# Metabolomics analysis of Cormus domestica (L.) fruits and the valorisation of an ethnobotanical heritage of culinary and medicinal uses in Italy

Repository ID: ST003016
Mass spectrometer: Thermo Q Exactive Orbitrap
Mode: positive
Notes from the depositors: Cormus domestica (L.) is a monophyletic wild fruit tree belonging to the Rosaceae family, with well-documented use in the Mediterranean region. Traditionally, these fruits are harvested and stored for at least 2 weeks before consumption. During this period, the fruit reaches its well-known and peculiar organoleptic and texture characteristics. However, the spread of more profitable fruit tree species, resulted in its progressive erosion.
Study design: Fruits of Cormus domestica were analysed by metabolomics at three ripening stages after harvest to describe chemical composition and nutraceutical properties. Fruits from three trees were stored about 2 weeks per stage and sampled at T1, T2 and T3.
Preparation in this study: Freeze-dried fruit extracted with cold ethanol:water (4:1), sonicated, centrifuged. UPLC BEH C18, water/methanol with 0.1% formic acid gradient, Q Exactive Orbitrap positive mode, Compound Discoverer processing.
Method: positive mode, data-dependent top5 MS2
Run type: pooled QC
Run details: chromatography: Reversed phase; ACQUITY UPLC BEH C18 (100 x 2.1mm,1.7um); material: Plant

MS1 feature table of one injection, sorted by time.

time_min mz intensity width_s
8.55 348.3256 4.1e6 3
8.55 173.9847 3.1e6 131
8.55 181.1220 1.8e6 4
8.55 267.2315 1.1e6 4
8.56 346.3100 5.4e6 3
8.56 105.0333 2.8e6 3
8.56 167.0702 1.3e6 3
8.56 263.1614 1.1e6 5
8.58 228.2318 1.1e6 5
8.58 333.1668 8.7e5 3
8.59 341.1567 5.3e6 4
8.59 319.1748 1.1e6 4
8.60 353.2296 1.7e6 3
8.60 253.1795 1.6e6 4
8.60 265.1773 1.0e6 13
8.62 615.4032 2.5e6 3
8.62 275.1614 2.1e6 4
8.62 637.3849 1.3e6 3
8.62 327.1783 1.1e6 4
8.62 308.1850 1.1e6 3
8.63 253.1407 6.3e6 4
8.63 231.1588 2.5e6 4
8.63 258.2789 9.8e5 3
8.63 247.1666 7.5e5 5
8.63 299.1826 6.1e5 5
8.64 335.2189 4.0e6 7
8.64 129.1272 3.2e6 4
8.64 313.2369 9.9e5 8
8.64 281.1720 9.9e5 5
8.64 221.1506 8.8e5 5
8.66 299.1615 5.0e6 3
8.66 221.1170 2.3e6 3
8.66 277.1792 1.5e6 3
8.66 361.2343 6.9e5 6
8.66 301.1319 6.2e5 4
8.66 467.2611 5.6e5 69
8.67 199.1690 5.2e6 4
8.67 111.1167 4.2e6 4
8.67 267.1563 1.7e6 3
8.67 217.1795 1.3e6 4
8.67 349.1981 1.2e6 5
8.67 393.2243 7.3e5 23
8.67 273.2057 5.4e5 3
8.68 102.1276 5.5e6 147
8.68 274.2737 4.0e6 3
8.68 151.0050 3.7e6 245
8.68 251.1977 1.8e6 5
8.70 348.3256 4.2e6 3
8.71 172.1693 3.5e6 3
8.71 318.2999 1.4e6 3
8.71 194.1512 1.3e6 3
8.72 273.1094 1.2e6 3
8.74 290.2839 2.0e6 3
8.74 317.2084 1.2e6 4
8.74 119.0842 9.2e5 5
8.75 362.3049 7.3e5 4
8.75 340.3571 6.4e5 7
8.75 115.0387 5.5e5 6
8.76 119.0852 3.9e6 3
8.76 135.0801 3.2e6 4
8.76 243.0956 2.9e6 3
8.76 499.1634 2.5e6 4
8.76 281.1381 2.2e6 4
8.76 338.2604 1.7e6 9
8.76 488.3001 1.6e6 4
8.76 74.0599 1.2e6 195
8.76 272.2581 9.9e5 3
8.76 329.2296 7.7e5 5
8.76 299.1486 7.2e5 3
8.76 502.2796 6.0e5 4
8.78 476.2637 4.6e6 4
8.78 446.2533 3.4e6 4
8.78 444.2375 2.5e6 4
8.78 462.2483 2.5e6 4
8.80 228.2319 8.9e5 6
8.80 211.1690 7.8e5 13
8.80 233.1509 7.4e5 6
8.82 142.9491 4.3e6 148
8.82 270.2788 7.8e5 5
8.83 207.1350 1.5e6 3
8.83 419.2398 1.3e6 3
8.83 249.1458 9.7e5 4
8.83 274.2736 9.2e5 3
8.83 227.1640 9.0e5 4
8.85 348.3257 5.3e6 3
8.85 223.1664 2.3e6 3
8.85 318.2787 2.3e6 3
8.85 162.9914 1.7e6 35
8.85 321.1668 1.3e6 3
8.85 263.1977 1.1e6 8
8.85 333.2032 9.3e5 5
8.85 165.1635 6.1e5 6
8.85 183.1740 5.8e5 8
8.85 203.1793 5.8e5 3
8.86 323.2190 3.4e6 8
8.86 335.2188 2.0e6 6
8.86 185.9744 2.0e6 245
8.86 527.3339 1.7e6 3
8.86 186.2214 1.3e6 3
8.86 295.2264 1.1e6 10
8.86 243.1353 6.4e5 7
8.87 296.2194 2.7e6 3
8.87 228.1958 1.5e6 3
8.87 186.1850 1.4e6 4
8.87 231.2458 1.4e6 3
8.87 212.2369 1.2e6 3
8.87 80.9477 5.7e5 87
8.89 301.2847 1.4e6 3
8.89 241.1770 1.2e6 4
8.89 330.2635 7.4e5 6
8.90 247.1666 1.4e6 4
8.90 361.1981 1.3e6 3
8.91 271.2264 2.9e6 5
8.91 237.1457 1.2e6 6
8.91 302.2835 7.4e5 6
8.91 367.2453 6.8e5 15
8.91 193.1949 6.3e5 3
8.91 211.2054 6.2e5 7
8.93 257.2107 1.8e6 7
8.93 265.1407 8.3e5 6
8.94 254.2475 5.8e6 4
8.94 265.1771 2.0e6 6
8.94 243.1952 5.8e5 11
8.95 299.1615 6.7e6 3
8.95 221.1170 2.4e6 3
8.95 294.2061 2.1e6 3
8.95 141.9583 1.6e6 10
8.95 191.1791 1.6e6 3
8.95 337.2346 1.2e6 8
8.95 198.1850 1.1e6 3
8.95 209.1897 9.6e5 3
8.95 283.1877 9.0e5 4
8.97 259.1302 6.4e5 3
8.97 279.2315 5.6e5 11
8.98 319.2241 4.9e6 3
8.98 297.2422 2.9e6 4
8.98 311.1613 1.4e6 7
8.98 289.1793 1.1e6 8
8.99 359.2400 6.0e6 3
8.99 354.2846 4.1e6 3
8.99 415.2111 3.1e6 3
8.99 149.0959 2.6e6 4
8.99 453.1669 1.9e6 3
8.99 103.0752 6.6e5 13
9.01 230.2476 6.0e6 4
9.01 363.2502 6.8e5 10
9.02 227.1638 2.2e6 3
9.02 259.1666 1.5e6 4
9.02 195.1378 1.1e6 4
9.02 409.2556 9.9e5 12
9.02 263.1615 5.7e5 11
9.02 149.1323 5.7e5 5
9.03 191.1791 1.6e6 3
9.03 269.1721 1.1e6 4
9.03 209.1897 1.0e6 4
9.03 135.1166 1.0e6 4
9.03 153.1271 9.8e5 5
9.03 223.2053 9.8e5 4
9.03 209.1534 9.4e5 4
9.03 365.2293 7.3e5 22
9.03 231.1351 6.1e5 7
9.05 318.2787 4.5e6 3
9.05 221.1895 9.5e5 5
9.05 265.2137 7.4e5 9
9.06 338.2606 2.5e6 5
9.06 130.9648 5.7e5 15
9.07 348.3255 5.2e6 3
9.07 241.1770 4.4e6 3
9.07 91.0524 3.1e6 4
9.07 212.2368 2.9e6 5
9.07 183.1350 1.8e6 3
9.07 134.0962 1.5e6 3
9.07 281.1727 1.2e6 4
9.07 76.3244 1.1e6 3
9.07 270.2422 6.7e5 5
9.07 206.0712 5.5e5 177
9.09 506.3835 1.6e6 3
9.09 292.2241 1.2e6 9
9.09 305.2640 9.5e5 5
9.09 221.1169 7.8e5 5
9.10 453.3358 2.8e6 3
9.10 325.1980 2.5e6 4
9.10 272.2583 2.5e6 3
9.10 605.3354 1.4e6 3
9.10 579.3273 1.3e6 3
9.10 339.2144 9.9e5 6
9.10 325.2357 5.7e5 30
9.10 259.1301 5.4e5 3
9.11 405.2607 6.4e5 7
9.11 347.2185 6.1e5 3
9.13 140.0680 1.6e6 25
9.13 349.0596 1.2e6 3
9.13 345.2029 6.4e5 4
9.14 302.2839 2.7e6 4
9.14 257.1508 2.5e6 2
9.14 141.9583 1.7e6 13
9.14 267.1928 1.2e6 6
9.14 227.2002 9.3e5 9
9.17 338.2598 2.7e6 4
9.17 365.1355 2.0e6 3
9.17 331.1876 1.5e6 4
9.17 323.2554 8.6e5 5
9.17 241.2158 6.5e5 46
9.17 163.0751 6.4e5 6
9.18 277.1795 5.9e6 3
9.18 161.0958 1.6e6 3
9.18 203.1064 8.9e5 3
9.18 355.2452 8.1e5 4
9.20 290.2839 2.4e6 3
9.21 437.1929 2.2e6 4
9.21 361.1980 1.6e6 3
9.22 293.2086 2.5e6 5
9.22 267.1563 2.2e6 4
9.22 287.1978 1.2e6 3
9.22 353.2298 9.1e5 11
9.22 285.2421 7.4e5 4
9.22 245.1745 5.7e5 7
9.24 365.2770 6.5e6 4
9.24 249.1846 4.5e6 3
9.24 271.1664 1.9e6 3
9.24 301.1771 1.4e6 3
9.24 119.0854 8.5e5 4
9.25 281.1720 1.6e6 5
9.25 294.2402 1.3e6 4
9.25 378.3210 8.2e5 3
9.25 337.0744 5.5e5 21
9.26 309.2034 2.9e6 4
9.28 295.2265 5.8e6 4
9.28 330.2635 5.5e6 4
9.28 453.3357 1.9e6 6
9.28 277.2156 1.5e6 5
9.28 333.2032 1.5e6 7
9.28 219.1740 1.3e6 4
9.28 309.2420 9.4e5 4
9.28 315.2527 6.2e5 5
9.28 397.1894 5.8e5 4
9.29 227.1638 4.1e6 4
9.29 195.1377 1.8e6 5
9.29 357.2008 1.4e6 5
9.29 393.2606 1.1e6 8
9.29 311.2210 8.5e5 7
9.29 149.1323 5.4e5 4
9.30 191.0853 4.9e6 3
9.30 271.2265 8.7e5 5
9.32 221.1507 1.9e6 3
9.32 225.1827 8.9e5 5
9.32 327.2518 6.8e5 17
9.33 349.2345 1.6e6 6
9.33 251.2002 9.1e5 8
9.33 267.2315 7.7e5 5
9.33 104.1068 5.9e5 7
9.34 163.0750 4.4e6 4
9.34 195.1015 3.6e6 4
9.34 273.1457 3.6e6 4
9.34 381.2607 1.7e6 11
9.34 343.1536 1.5e6 5
9.34 265.1770 1.3e6 5
9.34 289.2134 9.9e5 5
9.34 185.0570 9.2e5 3
9.34 177.0909 7.9e5 6
9.34 360.1799 6.0e5 3
9.36 379.2449 2.6e6 4
9.36 200.2006 1.6e6 3
9.36 487.3412 1.2e6 4
9.36 469.3304 7.9e5 3
9.36 283.1877 5.3e5 6
9.37 161.0958 2.7e6 6
9.37 255.1926 1.4e6 7
9.37 349.1406 9.9e5 3
9.37 217.1042 8.4e5 50
9.38 201.0882 3.4e6 3
9.38 318.3152 2.9e6 3
9.38 159.1166 2.6e6 3
9.38 273.1822 1.3e6 4
9.38 305.1505 1.3e6 3
9.38 284.2217 1.1e6 3
9.38 177.1271 1.1e6 3
9.38 312.2529 9.9e5 3
9.38 175.1114 8.5e5 3
9.38 193.1224 6.2e5 6
9.38 298.2373 5.8e5 4
9.40 255.2427 1.5e6 3
9.40 296.2582 1.2e6 3
9.41 251.1628 1.2e6 7
9.41 137.0595 7.9e5 5
9.41 292.2245 7.1e5 4
9.44 181.0492 6.8e6 3
9.44 579.2921 5.6e6 2
9.44 511.3389 4.6e6 3
9.44 324.2165 3.7e6 3
9.44 317.1146 3.5e6 3
9.44 338.2320 2.7e6 2
9.44 333.2031 1.6e6 5
9.44 135.0802 9.2e5 4
9.44 223.0963 9.1e5 2
9.44 191.1428 8.6e5 3
9.45 286.2738 1.1e6 3
9.45 278.2474 1.0e6 5
9.46 349.2708 4.7e6 4
9.46 309.2784 8.9e5 3
9.46 281.2086 5.6e5 25
9.46 421.2919 5.3e5 47
9.48 313.1430 2.6e6 4
9.48 326.2451 1.9e6 3
9.48 98.9839 1.3e6 7
9.48 211.1089 7.5e5 6
9.48 312.2299 7.0e5 2
9.49 318.2400 4.4e6 6
9.49 295.1665 1.7e6 3
9.49 296.2581 1.6e6 4
9.49 271.2198 1.2e6 2
9.49 509.3235 7.6e5 5
9.49 487.3410 6.1e5 6
9.51 280.2610 5.0e6 3
9.51 259.1901 3.2e6 4
9.51 141.9583 1.8e6 10
9.51 240.2682 1.0e6 3
9.52 317.1146 6.8e6 3
9.52 324.2164 5.5e6 3
9.52 338.2319 4.6e6 3
9.52 363.1109 2.9e6 3
9.52 369.1280 2.7e6 3
9.52 310.2349 2.4e6 3
9.52 310.2006 1.4e6 3
9.52 121.0282 1.3e6 2
9.52 265.1770 1.1e6 6
9.52 323.2191 1.1e6 5
9.52 403.2813 7.1e5 6
9.53 251.2002 6.4e6 3
9.53 377.2657 2.8e6 9
9.53 191.1791 1.4e6 6
9.53 391.2450 9.0e5 6
9.53 355.2838 6.8e5 10
9.55 338.2661 6.8e6 3
9.55 347.2551 1.4e6 5
9.55 173.0780 1.2e6 50
9.56 315.1930 1.2e6 6
9.57 493.3282 1.4e6 3
9.57 293.2446 1.3e6 5
9.59 361.2215 4.1e6 4
9.59 162.9913 1.5e6 14
9.59 378.2483 1.3e6 2
9.59 359.2550 9.4e5 3
9.60 293.1720 3.9e6 3
9.60 317.2083 3.1e6 4
9.60 277.2157 2.9e6 5
9.60 333.2030 2.1e6 4
9.60 495.3442 1.5e6 3
9.60 366.2918 8.7e5 15
9.61 222.1825 5.3e6 3
9.61 258.2789 4.6e6 3
9.63 293.2085 6.4e6 4
9.63 348.3256 4.3e6 3
9.63 285.2421 4.0e6 4
9.63 91.0543 3.2e6 3
9.63 295.1875 2.3e6 4
9.63 271.2264 2.0e6 4
9.63 91.0524 1.7e6 3
9.63 83.0815 1.6e6 3
9.63 93.0545 1.3e6 209
9.65 162.9914 1.4e6 35
9.65 172.9876 6.3e5 98
9.67 473.3620 2.0e6 3
9.67 455.3513 1.6e6 3
9.67 287.1978 1.2e6 3
9.67 423.3079 6.2e5 7
9.67 275.1980 6.1e5 8
9.68 365.2658 4.0e6 7
9.68 318.2400 2.9e6 6
9.68 284.3308 1.5e6 3
9.68 493.3283 1.1e6 4
9.68 313.2348 7.7e5 9
9.69 311.2189 2.7e6 3
9.69 279.1928 2.2e6 5
9.69 257.2108 1.4e6 3
9.69 296.2581 1.0e6 6
9.69 239.2366 5.7e5 7
9.71 235.1668 1.0e6 6
9.72 313.2734 2.6e6 4
9.72 299.2578 1.6e6 5
9.72 265.1771 1.5e6 3
9.72 379.2814 1.2e6 5
9.72 281.2472 1.1e6 8
9.72 339.2504 7.3e5 2
9.72 263.2367 5.8e5 4
9.72 425.2870 5.5e5 11
9.73 320.2556 6.1e6 4
9.73 467.3490 1.5e6 3
9.73 347.2189 6.4e5 6
9.75 310.2373 3.4e6 2
9.75 280.2632 2.6e6 5
9.75 255.2315 2.3e6 6
9.75 345.2032 1.5e6 6
9.75 311.1615 1.3e6 2
9.75 419.3129 7.3e5 5
9.75 407.2761 6.4e5 10
9.76 361.2708 4.7e6 4
9.76 290.2323 4.2e6 3
9.76 305.1307 3.0e6 4
9.76 339.2889 2.7e6 4
